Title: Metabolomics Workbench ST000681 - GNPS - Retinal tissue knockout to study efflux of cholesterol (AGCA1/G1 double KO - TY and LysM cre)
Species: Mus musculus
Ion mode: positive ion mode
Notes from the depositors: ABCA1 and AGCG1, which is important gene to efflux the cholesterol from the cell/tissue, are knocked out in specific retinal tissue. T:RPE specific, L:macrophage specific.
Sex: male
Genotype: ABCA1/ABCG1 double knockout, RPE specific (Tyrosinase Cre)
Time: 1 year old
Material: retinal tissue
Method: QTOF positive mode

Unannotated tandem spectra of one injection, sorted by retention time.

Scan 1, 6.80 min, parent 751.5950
Large (30-100%): 748.5841. Medium (10-30%): 184.0736. Small (0-10%): 610.5264 / 360.2625 / 359.2595 / 362.2773 / 361.2746 / 392.2941 / 393.2969 / 390.2787.

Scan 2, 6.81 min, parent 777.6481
Large (30-100%): 777.6423 / 751.5514 / 184.0740. Medium (10-30%): 748.5818 / 719.5775. Small (0-10%): 636.5407 / 610.5281 / 388.2925 / 360.2620 / 387.2897 / 362.2790 / 361.2748 / 359.2569 / 390.2769 / 391.2790 / 392.2922 / 393.2961.

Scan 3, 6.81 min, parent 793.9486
Large (30-100%): 652.5379 / 653.5449. Medium (10-30%): 651.5358.

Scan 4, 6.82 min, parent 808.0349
Large (30-100%): 652.5383. Medium (10-30%): 653.5413 / 793.5587. Small (0-10%): 651.5330.

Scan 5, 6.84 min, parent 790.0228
Large (30-100%): 720.5895 / 184.0741. Small (0-10%): 605.5511.

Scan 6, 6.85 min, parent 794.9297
Large (30-100%): 653.5400. Medium (10-30%): 654.5461 / 652.5377. Small (0-10%): 651.5324 / 720.5904 / 790.5369.

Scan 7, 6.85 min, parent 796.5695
Large (30-100%): 796.5762 / 653.5418 / 655.5477 / 607.5646. Medium (10-30%): 794.5612 / 654.5453. Small (0-10%): 627.5330 / 652.5389 / 184.0731 / 651.5377 / 779.5807.

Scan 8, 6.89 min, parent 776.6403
Large (30-100%): 413.3068 / 184.0740 / 744.5938 / 635.5419 / 364.2630. Medium (10-30%): 603.5384 / 185.0767 / 718.5757. Small (0-10%): 536.3132 / 186.0783 / 504.3474 / 387.2914 / 758.5502 / 361.2748 / 774.1234 / 480.3461 / 385.2759 / 279.2686.

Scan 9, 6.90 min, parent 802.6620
Large (30-100%): 744.5918. Medium (10-30%): 776.5965 / 184.0739. Small (0-10%): 413.3072.

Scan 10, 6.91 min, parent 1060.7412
Large (30-100%): 818.5968 / 677.5532. Medium (10-30%): 1060.7410 / 760.5889 / 184.0730.

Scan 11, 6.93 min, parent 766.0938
Large (30-100%): 746.6041 / 184.0738. Small (0-10%): 605.5394 / 707.4925 / 185.0762.

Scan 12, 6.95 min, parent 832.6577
Large (30-100%): 790.5372 / 774.5986. Medium (10-30%): 649.5163 / 790.6299 / 734.5662 / 184.0737 / 747.4911. Small (0-10%): 605.5518 / 627.5359.
